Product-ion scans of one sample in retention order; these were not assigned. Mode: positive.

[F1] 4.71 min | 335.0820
215.0552(100%), 169.0428(16%), 141.0779(15%), 149.0213(14%), 151.0467(12%), 152.0578(9%), 67.0625(8%), 207.9840(8%), 227.0712(7%), 143.0911(7%), 180.0940(7%), 112.1193(7%), 228.1343(7%), 235.1398(7%), 122.0610(6%), 176.9628(6%), 171.0818(6%), 219.1031(6%), 192.0318(6%), 133.1016(6%), 271.0568(6%), 149.0317(6%)

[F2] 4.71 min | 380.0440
301.0719(100%), 149.0247(45%), 286.0499(23%), 339.1418(11%), 288.1918(9%), 189.0574(5%), 157.0493(5%), 207.0742(5%)

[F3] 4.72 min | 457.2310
174.1605(100%), 335.2344(62%), 439.2446(55%), 338.1108(54%), 318.0813(53%), 407.1678(53%), 333.1479(52%), 263.1162(48%), 296.1447(46%), 127.0749(45%), 358.1725(45%), 229.0686(44%), 439.2296(44%), 374.1697(43%), 439.1967(43%), 182.0767(42%), 225.1406(40%), 297.2123(39%), 343.2018(38%), 156.0751(37%), 400.9619(37%), 142.0842(36%)

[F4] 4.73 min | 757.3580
757.3654(100%), 678.9583(3%), 689.2090(3%), 457.0953(2%), 488.0357(2%), 110.0760(2%), 299.1661(2%), 735.3707(2%), 371.2455(2%), 413.7083(1%), 606.7181(1%), 476.1774(1%), 528.6636(1%), 564.7412(1%), 529.0621(1%), 129.0694(1%), 439.0384(1%), 421.5023(1%), 682.7681(1%), 390.2481(1%), 676.7165(1%), 710.2220(1%)

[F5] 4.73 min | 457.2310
404.2538(100%), 439.1307(90%), 310.1214(88%), 385.0108(78%), 376.1454(62%), 414.2259(62%), 439.2114(60%), 236.1811(59%), 167.0748(57%), 175.1203(56%), 187.1355(56%), 197.0809(56%), 222.1495(56%), 97.0980(54%), 220.1382(54%), 221.1402(54%), 231.0673(54%), 242.0195(54%), 370.0324(54%), 265.1180(51%), 243.1040(46%), 143.1240(45%)

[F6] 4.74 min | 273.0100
98.0248(100%), 199.0728(17%), 116.0311(16%), 146.1090(15%), 98.0329(14%), 168.1361(14%), 191.1244(13%), 149.0295(12%), 135.0865(11%), 121.0314(11%), 185.1404(11%), 198.1134(9%), 131.0485(9%), 192.1413(8%), 147.0995(8%), 187.1207(8%), 93.9884(8%), 142.0730(7%), 145.0204(7%), 110.1016(7%), 172.0624(7%), 188.1165(7%)

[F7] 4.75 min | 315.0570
167.0352(100%), 300.0685(63%), 269.0554(39%), 255.0682(38%), 175.0401(36%), 151.0407(31%), 259.0946(30%), 241.0477(29%), 114.0889(26%), 272.0705(23%), 259.1063(22%), 287.0906(22%), 115.1014(21%), 114.0972(19%), 219.0696(19%), 300.0513(17%), 229.0578(16%), 139.0402(16%), 213.0559(16%), 148.0554(14%), 301.0648(14%), 121.0640(13%)

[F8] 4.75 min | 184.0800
128.0603(100%), 169.0903(82%), 168.0803(77%), 129.0707(57%), 128.0681(57%), 127.0561(48%), 142.0776(29%), 153.0605(20%), 115.0567(18%), 175.8765(18%), 129.0802(17%), 182.0949(17%), 126.0532(13%), 127.0459(12%), 125.0178(12%), 141.0732(12%), 143.0714(12%), 157.0861(12%), 165.0746(12%), 130.0815(11%), 100.9587(11%), 156.0809(11%)

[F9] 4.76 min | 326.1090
244.0614(100%), 200.0710(89%), 226.0506(59%), 206.2178(11%), 199.1355(10%), 245.0575(7%), 201.0741(7%), 173.0882(6%), 226.0813(6%), 127.0578(6%), 166.1305(6%), 198.1437(5%), 244.1255(5%), 209.1205(5%), 81.0688(5%), 139.0221(5%), 308.2309(5%), 97.0674(5%), 122.1071(5%), 253.0951(5%), 308.0654(5%), 170.0614(5%)

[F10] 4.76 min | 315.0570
255.0636(100%), 300.0662(58%), 167.0348(52%), 259.1036(43%), 200.0770(32%), 269.0468(30%), 241.0595(26%), 224.1084(26%), 146.0765(22%), 231.0762(19%), 181.0965(19%), 167.0467(19%), 297.0801(17%), 175.0430(17%), 166.1212(17%), 242.1275(17%), 114.0947(16%), 243.0371(15%), 256.0693(15%), 243.0655(14%), 157.0822(14%), 133.0284(14%)

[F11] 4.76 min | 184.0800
128.0633(100%), 168.0839(70%), 169.0878(57%), 129.0704(53%), 115.0521(19%), 84.9625(18%), 182.0936(16%), 167.0839(14%), 167.0746(12%), 169.1003(12%), 127.0565(11%), 155.0909(9%), 142.0753(9%), 116.0585(9%), 141.0802(8%), 156.0783(8%), 97.9674(8%), 139.0405(7%), 155.0527(7%), 144.0829(6%), 157.0694(6%), 116.0668(6%)

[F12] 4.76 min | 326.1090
244.0598(100%), 200.0723(66%), 226.0493(42%), 199.0561(22%), 226.0596(17%), 248.8063(16%), 244.1359(15%), 197.0660(13%), 309.1922(13%), 253.1512(13%), 137.9782(12%), 241.0615(12%), 201.0661(12%), 178.1256(11%), 156.0837(11%), 263.0789(10%), 226.0852(10%), 244.0934(10%), 312.0308(10%), 122.1027(9%), 168.0678(9%), 139.0218(9%)

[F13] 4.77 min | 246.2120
228.2343(100%), 210.2240(33%), 160.0418(23%), 232.1088(22%), 56.0647(20%), 143.9714(17%), 124.0572(16%), 74.0601(14%), 230.1011(13%), 161.0461(13%), 105.0764(12%), 186.0975(11%), 142.0881(10%), 147.0559(10%), 145.1017(10%), 205.1287(9%), 168.0777(9%), 98.9704(9%), 120.0829(8%), 70.0656(8%), 115.0908(8%), 118.0402(8%)

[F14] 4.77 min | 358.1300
341.0620(100%), 341.0734(66%), 313.0693(61%), 337.1750(43%), 183.0828(37%), 343.9997(33%), 125.0691(30%), 121.0675(28%), 194.1604(28%), 145.0708(25%), 258.1788(25%), 107.0890(25%), 250.1057(24%), 235.1080(23%), 94.0782(22%), 208.0207(21%), 315.6570(21%), 315.1731(20%), 218.1493(20%), 240.1293(20%), 128.0595(19%), 137.0724(19%)

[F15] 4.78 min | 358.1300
341.0689(100%), 133.0850(53%), 89.0610(38%), 348.1432(33%), 230.2056(22%), 289.1956(19%), 192.0706(19%), 284.1413(19%), 163.1180(18%), 258.1396(18%), 233.0656(17%), 268.1275(17%), 218.0983(16%), 176.0677(16%), 85.0672(15%), 285.1895(15%), 98.0941(14%), 174.1565(14%), 211.0751(14%), 231.1225(14%), 166.9902(13%), 337.1750(13%)

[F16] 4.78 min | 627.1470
387.1575(100%), 307.1614(85%), 267.1271(83%), 343.1379(79%), 490.6853(75%), 591.1842(75%), 468.2881(72%), 255.1687(70%), 95.0929(68%), 217.1240(68%), 360.1748(68%), 609.2952(66%), 345.0905(62%), 503.2048(62%), 610.2947(62%), 524.1227(60%), 215.0613(59%), 226.1507(59%), 570.1412(59%), 218.0888(57%), 357.1450(57%)

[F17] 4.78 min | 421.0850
207.0657(100%), 149.0237(86%), 265.1099(37%), 247.0606(35%), 215.0536(29%), 273.0950(12%), 305.1021(12%), 363.0750(11%), 179.0304(10%), 287.0956(9%), 157.0485(9%), 169.0506(8%), 375.1050(8%), 266.1176(6%)

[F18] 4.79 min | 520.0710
251.0020(100%), 130.0512(43%), 360.0324(41%), 358.0778(39%), 359.0146(39%), 343.0484(37%), 429.0529(30%), 359.0323(27%), 207.0798(20%), 503.1918(19%), 416.0779(19%), 305.0458(19%), 265.1058(18%), 391.0500(17%), 359.0795(17%), 273.1292(17%), 443.2204(17%), 391.0369(16%), 167.0726(16%), 415.0615(15%), 413.2283(15%), 207.0682(13%)

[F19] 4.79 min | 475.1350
115.0870(100%), 386.0675(99%), 349.2769(99%), 152.0624(86%), 327.0551(72%), 412.1884(66%), 457.1536(57%), 361.0329(57%), 417.1111(57%), 291.7811(55%), 265.1046(54%), 109.0692(53%), 209.1817(53%), 371.1278(52%), 318.0696(51%), 329.0127(50%), 206.0504(45%), 371.1566(41%), 457.1367(41%), 417.1337(40%), 457.2642(39%), 361.0889(39%)

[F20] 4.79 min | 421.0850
207.0652(100%), 149.0242(97%), 265.1079(43%), 247.0552(29%), 305.1006(21%), 215.0592(18%), 179.0332(17%), 363.0693(16%), 247.0681(15%), 215.0486(14%), 287.0909(12%), 273.0929(11%), 273.1051(11%), 169.0461(9%), 375.1126(8%), 266.1135(7%), 157.0489(7%), 248.0629(7%), 208.0710(4%)

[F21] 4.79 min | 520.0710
251.0011(100%), 359.0186(59%), 360.0279(30%), 358.0699(30%), 343.0371(25%), 130.0498(19%), 340.0553(16%), 359.0409(14%), 416.0745(13%), 359.0757(12%), 89.0612(12%), 416.0942(11%), 360.0188(10%), 374.2900(9%), 120.9988(9%), 230.1416(8%), 391.0616(8%), 133.1062(8%), 183.7804(8%), 347.0796(8%), 133.0856(8%), 392.0567(7%)

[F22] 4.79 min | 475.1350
86.0685(100%), 417.1193(94%), 86.0594(82%), 206.0506(74%), 387.0601(59%), 115.0888(57%), 386.0685(52%), 475.1416(49%), 330.0162(48%), 390.6765(41%), 111.0477(40%), 329.0146(40%), 264.0398(38%), 359.0236(36%), 187.1263(34%), 137.0613(33%), 361.0315(32%), 220.9976(29%), 151.0384(28%), 317.0647(28%), 349.0881(27%), 360.0834(27%)

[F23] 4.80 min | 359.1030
337.1751(100%), 133.0852(98%), 89.0596(76%), 174.0762(60%), 218.0977(57%), 277.1584(45%), 240.1150(42%), 262.1318(38%), 337.1602(35%), 233.0701(35%), 284.1385(34%), 321.1211(31%), 177.1120(31%), 315.1584(30%), 259.0841(30%), 174.0700(27%), 161.0648(24%), 271.1311(24%), 262.1200(23%), 276.1685(22%), 249.1230(21%), 166.1261(21%)

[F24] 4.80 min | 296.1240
214.0865(100%), 214.1235(61%), 215.0992(22%), 160.1243(21%), 215.0885(18%), 123.0861(15%), 168.0668(14%), 92.0641(11%), 107.0953(11%), 138.1295(11%), 161.1026(10%), 168.0829(10%), 126.0679(9%), 211.1297(9%), 136.9472(8%), 215.1390(8%), 194.0869(8%), 196.0544(8%), 211.0766(7%), 233.1280(7%), 160.0957(7%), 183.0058(7%)

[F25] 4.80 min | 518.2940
87.0433(100%), 87.0501(56%), 359.0346(52%), 359.0182(46%), 130.0466(42%), 89.0609(41%), 251.0032(37%), 358.0697(32%), 325.0402(19%), 389.3315(19%), 389.8310(19%), 133.0949(17%), 339.7542(17%), 87.0538(17%), 359.0876(17%), 416.0681(16%), 299.0913(16%), 391.0492(16%), 474.2472(16%), 360.0335(15%), 347.6633(15%), 177.1198(14%)

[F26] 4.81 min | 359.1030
233.0687(100%), 133.0850(99%), 337.1699(74%), 89.0595(65%), 196.0864(52%), 337.6785(47%), 315.1609(44%), 218.0982(38%), 145.0214(35%), 284.1410(29%), 89.0666(29%), 177.1169(27%), 234.1168(23%), 313.2264(23%), 215.1565(23%), 315.6606(22%), 277.1592(22%), 196.0807(21%), 151.0408(21%), 277.0904(21%), 183.0782(21%), 303.1070(21%)

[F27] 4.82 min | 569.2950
135.0503(100%), 430.1847(88%), 229.1206(76%), 251.0947(73%), 551.2580(67%), 245.1499(56%), 525.2702(55%), 287.0588(54%), 330.0708(51%), 207.0782(50%), 305.0997(50%), 417.1664(50%), 452.0866(46%), 119.0939(45%), 427.6890(45%), 313.0920(44%), 323.0680(43%), 289.1259(41%), 371.0905(40%), 414.2108(40%), 301.0984(39%), 351.0847(39%)

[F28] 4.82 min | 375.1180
151.0409(100%), 167.0900(26%), 223.0958(23%), 283.0869(22%), 294.1688(16%), 81.0769(15%), 138.0949(15%), 287.0875(15%), 193.1280(13%), 144.1076(13%), 342.0800(13%), 149.0247(12%), 193.0272(12%), 134.1056(12%), 205.0728(11%), 95.0549(11%), 276.1585(11%), 294.0753(11%), 274.1076(10%), 159.0846(10%), 160.1092(10%), 303.1784(10%)

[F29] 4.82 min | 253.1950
126.1276(100%), 100.1173(18%), 100.1104(12%), 171.1556(9%), 152.0726(7%), 225.0643(5%), 193.0935(5%), 91.0524(5%), 83.0838(5%), 162.0616(5%), 226.1331(5%), 133.1030(4%)

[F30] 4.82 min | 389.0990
151.0411(100%), 197.1623(13%), 326.0311(8%), 177.0640(7%), 372.1464(6%), 282.0900(6%), 358.0586(6%), 55.0597(5%), 264.0951(5%), 259.0857(5%), 135.0905(5%), 255.1008(5%), 286.0830(4%), 344.1987(4%), 175.0428(4%), 289.1958(4%), 152.0535(4%), 371.1170(4%), 152.0421(4%)

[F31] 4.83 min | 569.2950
488.1903(100%), 454.2466(84%), 560.7977(82%), 389.7068(76%), 440.1848(71%), 385.2324(62%), 328.0845(56%), 409.1711(52%), 508.2435(52%), 525.2766(51%), 358.2639(49%), 305.0877(45%), 464.1150(44%), 353.0341(41%), 413.2270(41%), 71.0503(40%), 344.0587(40%), 553.2267(39%), 533.1432(38%), 114.0992(38%), 183.0440(38%), 281.1443(38%)

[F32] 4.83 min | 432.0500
414.0667(100%), 415.0688(23%), 417.0509(11%), 359.0496(11%), 390.0654(6%), 371.0446(5%), 372.0492(5%), 399.0370(4%), 399.0516(4%)

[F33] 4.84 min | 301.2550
256.2265(100%), 238.2132(77%), 219.1501(61%), 168.0018(59%), 238.2265(27%), 151.0441(25%), 239.2229(19%), 139.0354(17%), 257.2302(17%), 132.0128(17%), 219.1622(15%), 132.0667(13%), 161.0585(13%), 111.0443(13%), 123.0065(13%), 149.0220(13%), 283.2408(12%), 162.0952(12%), 204.9838(12%), 198.0409(12%), 201.9740(12%), 110.0686(11%)

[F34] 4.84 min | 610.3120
610.3099(100%), 401.1068(43%), 84.0877(41%), 505.0905(39%), 211.1054(38%), 137.0700(37%), 449.1883(34%), 413.2181(33%), 395.2769(30%), 315.0660(29%), 571.3112(29%), 484.1855(27%), 503.1229(27%), 564.2480(26%), 593.1795(26%), 337.2350(24%), 311.1660(24%), 371.1823(23%), 558.3267(22%), 314.1287(21%), 461.2549(20%), 499.3795(20%)

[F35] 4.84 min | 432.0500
414.0668(100%), 415.0710(11%), 359.0506(9%), 399.0421(6%), 400.0463(6%), 372.0501(5%), 359.1053(5%), 390.0596(4%)

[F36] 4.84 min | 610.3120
610.3036(100%), 242.1277(59%), 567.3909(51%), 288.1748(40%), 291.2027(40%), 463.2220(38%), 455.0720(36%), 306.1068(32%), 397.2492(32%), 263.0299(31%), 208.0665(30%), 603.1457(30%), 216.1218(29%), 302.1150(26%), 586.2874(25%), 593.2844(25%), 307.1192(24%), 382.2361(23%), 205.0863(22%), 372.0616(20%), 455.1741(20%), 597.8286(20%)

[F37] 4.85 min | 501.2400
421.8094(100%), 265.1261(94%), 143.1103(91%), 219.1394(88%), 202.0795(87%), 282.9867(71%), 133.0797(70%), 174.1476(69%), 83.0927(62%), 390.1581(62%), 311.1915(61%), 99.0865(57%), 207.0756(57%), 466.2127(57%), 233.1931(56%), 410.2592(53%), 492.2407(53%), 89.0649(52%), 87.0429(51%), 140.0782(49%), 312.1853(49%), 207.0632(47%)

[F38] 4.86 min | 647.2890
305.1029(100%), 365.1928(83%), 306.1032(20%), 366.1956(9%), 629.3420(9%), 365.2148(7%), 242.1559(7%), 387.2372(6%), 414.1009(5%), 424.2806(5%), 450.9200(5%), 630.2349(4%)

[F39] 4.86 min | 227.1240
118.0657(100%), 145.0758(98%), 146.0807(10%), 119.0668(8%), 91.0570(5%)

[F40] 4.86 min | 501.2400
266.1210(100%), 484.3221(86%), 192.1775(80%), 258.0379(76%), 89.0598(65%), 177.1681(64%), 177.1138(56%), 207.0713(55%), 307.1529(54%), 133.0893(53%), 161.0956(52%), 475.1631(52%), 241.1265(51%), 329.0611(51%), 428.1953(51%), 265.1144(49%), 99.0781(47%), 148.0782(46%), 345.7198(45%), 149.0205(44%), 419.2018(44%), 149.1347(43%)

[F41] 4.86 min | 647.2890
365.1929(100%), 305.0997(65%), 366.2054(34%), 265.1115(24%), 629.2872(20%), 305.1150(13%), 630.2355(13%), 215.1110(13%), 351.1844(13%), 630.3051(13%), 391.1928(12%), 629.9677(12%), 193.0649(11%), 612.3742(11%), 142.0302(11%), 365.2156(11%), 192.1640(11%), 343.0409(11%), 358.1073(11%), 387.2388(11%), 467.9951(11%), 583.2845(11%)

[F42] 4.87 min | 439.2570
256.2274(100%), 238.2172(41%), 257.2307(11%), 239.2196(4%)

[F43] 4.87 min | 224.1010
96.0434(100%), 124.0426(58%), 124.0370(36%), 208.1160(32%), 206.1257(31%), 208.1074(21%), 124.8980(20%), 142.9128(18%), 196.1175(15%), 178.1244(13%), 110.9798(13%), 137.9677(13%), 97.9774(12%), 194.1029(12%), 209.1248(11%), 137.0450(11%), 97.9676(10%), 96.0821(10%), 193.9923(9%), 178.1432(9%), 194.0921(8%), 83.0128(8%)

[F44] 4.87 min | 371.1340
195.0855(100%), 169.1047(78%), 223.1378(77%), 198.1574(72%), 235.1476(72%), 205.0964(69%), 135.0454(65%), 297.0886(62%), 325.0774(57%), 328.2239(52%), 138.0353(50%), 241.0973(50%), 254.0477(50%), 290.2019(48%), 197.0313(47%), 289.1201(47%), 231.1858(44%), 283.2513(44%), 149.0212(43%), 353.1455(42%), 149.0280(40%), 212.1421(40%)

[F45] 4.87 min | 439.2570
256.2269(100%), 238.2167(45%), 257.2319(12%), 239.2204(5%)

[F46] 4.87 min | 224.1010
96.0461(100%), 208.1136(95%), 124.0481(54%), 97.9686(47%), 208.1214(36%), 206.1267(30%), 124.0357(29%), 222.1366(17%), 168.0676(17%), 209.1195(13%), 180.0790(12%), 179.0600(12%), 142.0497(11%), 195.1009(10%), 167.0750(9%), 79.0551(9%), 83.0923(9%), 123.0836(9%), 181.0896(9%), 194.0995(9%), 100.9318(8%), 141.0355(7%)

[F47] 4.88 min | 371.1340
353.1473(100%), 241.0975(90%), 273.0798(84%), 99.0123(72%), 114.0939(70%), 207.0791(70%), 211.1131(60%), 271.1498(60%), 277.1230(60%), 134.0655(59%), 371.1385(59%), 296.0384(55%), 68.0534(53%), 123.0470(53%), 177.1277(53%), 157.0484(52%), 142.9452(51%), 315.1051(51%), 289.1518(50%), 116.1075(49%), 120.0811(47%), 158.0681(46%)

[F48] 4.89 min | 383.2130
291.1960(100%), 137.0977(52%), 123.0821(49%), 163.1097(40%), 107.0875(39%), 292.1986(38%), 109.0674(32%), 99.0832(32%), 99.0132(30%), 217.1576(30%), 273.1838(29%), 113.0605(27%), 150.0290(27%), 338.2237(23%), 93.0694(23%), 171.1178(22%), 131.0849(22%), 121.1055(21%), 191.0719(21%), 333.2789(20%), 229.0672(20%), 133.1062(20%)

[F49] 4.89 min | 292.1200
211.1447(100%), 129.0641(73%), 119.0715(35%), 129.0752(30%), 275.1462(24%), 275.2156(24%), 205.1100(21%), 194.1020(19%), 145.0628(19%), 216.1779(19%), 274.1794(18%), 120.0829(17%), 191.1175(16%), 247.1438(16%), 164.0872(15%), 195.1189(15%), 91.0576(15%), 85.0701(14%), 160.9961(14%), 177.0877(14%), 210.1494(14%), 151.1145(14%)

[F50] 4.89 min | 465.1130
251.0907(100%), 361.0873(49%), 149.0260(41%), 179.0341(28%), 149.0192(21%), 207.0673(19%), 193.0538(17%), 407.0974(12%), 291.0942(11%), 215.0533(11%), 362.0909(10%), 405.0860(10%), 329.0729(10%), 119.0874(9%), 345.2332(9%), 241.0729(9%), 247.0572(8%), 273.0670(8%), 375.1609(8%), 321.1342(8%), 252.0946(8%), 217.1170(8%)

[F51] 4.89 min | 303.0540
129.0181(100%), 111.0085(63%), 233.0520(36%), 139.0049(28%), 204.1495(22%), 111.0167(19%), 205.0523(19%), 222.1633(18%), 87.0120(15%), 245.1609(15%), 222.1500(13%), 150.1306(13%), 137.0325(12%), 137.0600(12%), 177.9803(12%), 111.0003(11%), 166.1548(11%), 217.1121(11%), 222.1410(11%), 68.9962(11%), 145.0279(11%), 121.0386(11%)

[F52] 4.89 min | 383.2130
291.2032(100%), 220.1949(68%), 81.0697(59%), 135.1190(55%), 219.0728(49%), 292.2002(49%), 365.1929(48%), 149.0230(47%), 126.0921(46%), 273.1840(39%), 201.1341(38%), 203.1073(38%), 105.0773(38%), 123.0867(37%), 109.1002(36%), 313.0401(36%), 220.0786(35%), 150.0905(32%), 195.0786(32%), 97.0652(29%), 147.1207(29%), 199.1589(28%)

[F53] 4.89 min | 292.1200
129.0643(100%), 91.0551(49%), 215.0756(47%), 109.0798(47%), 117.0705(46%), 192.1757(42%), 192.0366(41%), 193.0430(40%), 95.0531(39%), 211.1489(35%), 129.0741(32%), 119.0863(32%), 165.0333(31%), 219.0685(28%), 94.0822(27%), 113.0578(25%), 167.0143(25%), 245.1164(24%), 107.0878(23%), 155.0142(23%), 204.0698(23%), 265.1125(23%)

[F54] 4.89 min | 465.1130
251.0929(100%), 265.1063(44%), 193.0483(42%), 149.0233(37%), 361.0884(31%), 179.0309(20%), 207.0685(16%), 252.1022(11%), 138.0592(9%), 215.0456(7%), 291.0979(7%), 362.1783(6%), 349.1205(6%), 361.1064(6%), 81.0740(6%), 292.0900(6%), 241.0679(6%), 291.0744(6%), 375.1091(6%), 305.1758(6%), 207.0750(6%), 181.1165(6%)

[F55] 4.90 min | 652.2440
608.2686(100%), 609.2767(24%), 548.2399(7%), 432.0727(6%)

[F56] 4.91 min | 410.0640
268.1491(100%), 149.0263(87%), 175.0841(80%), 382.0918(76%), 328.1164(70%), 365.1534(63%), 149.0201(62%), 393.2763(60%), 210.1483(57%), 324.0426(54%), 324.0539(54%), 329.1308(51%), 393.2513(48%), 195.1068(47%), 227.0980(47%), 353.0926(46%), 364.2599(46%), 193.0518(45%), 168.1181(44%), 355.1088(43%), 153.1426(42%), 165.1467(41%)

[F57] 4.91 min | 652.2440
608.2707(100%), 609.2812(25%), 608.2499(24%), 548.2346(12%), 595.3540(10%), 548.2552(9%), 549.2488(7%), 506.2461(6%), 274.2249(6%), 575.2188(5%), 635.2620(4%), 365.0915(4%), 569.2495(4%)

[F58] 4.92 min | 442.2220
239.2210(100%), 257.2346(55%), 238.2233(36%), 256.2281(31%), 257.2231(25%), 240.2217(24%), 256.1884(24%), 105.0720(23%), 259.2375(21%), 323.1024(21%), 149.0221(20%), 219.0237(18%), 195.0711(14%), 153.1135(14%), 258.2391(14%), 157.0524(13%), 352.1818(13%), 252.1217(12%), 181.0244(12%), 183.1591(12%), 324.2101(12%), 156.0687(12%)

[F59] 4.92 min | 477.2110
222.0205(100%), 256.2345(54%), 265.1193(34%), 256.2226(34%), 332.1880(34%), 459.2346(19%), 212.0877(17%), 378.1773(16%), 460.2598(16%), 457.6688(15%), 346.0927(14%), 223.0590(13%), 447.2371(13%), 229.0410(13%), 207.0679(13%), 423.7228(13%), 229.0560(12%), 175.0743(12%), 352.0621(12%), 431.2999(12%), 263.0161(11%), 450.2862(11%)

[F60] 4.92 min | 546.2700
193.1261(100%), 324.2175(74%), 147.1172(37%), 325.2177(15%), 165.1295(12%), 175.1158(10%), 194.1275(10%), 546.2678(10%), 306.2106(7%), 127.0374(6%), 472.2479(6%), 149.1306(6%), 278.2093(6%), 374.0598(5%), 114.0889(5%), 145.0537(5%), 303.1809(5%), 307.2058(5%), 132.1095(5%), 487.1667(5%), 148.1161(4%), 260.2086(4%)

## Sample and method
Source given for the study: cover crops
Preparation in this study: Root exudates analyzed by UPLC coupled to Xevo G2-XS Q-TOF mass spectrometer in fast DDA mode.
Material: root exudate
Data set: CoverCrop RootExudates LCMS/MS DDA
Keywords: cover crops
Repository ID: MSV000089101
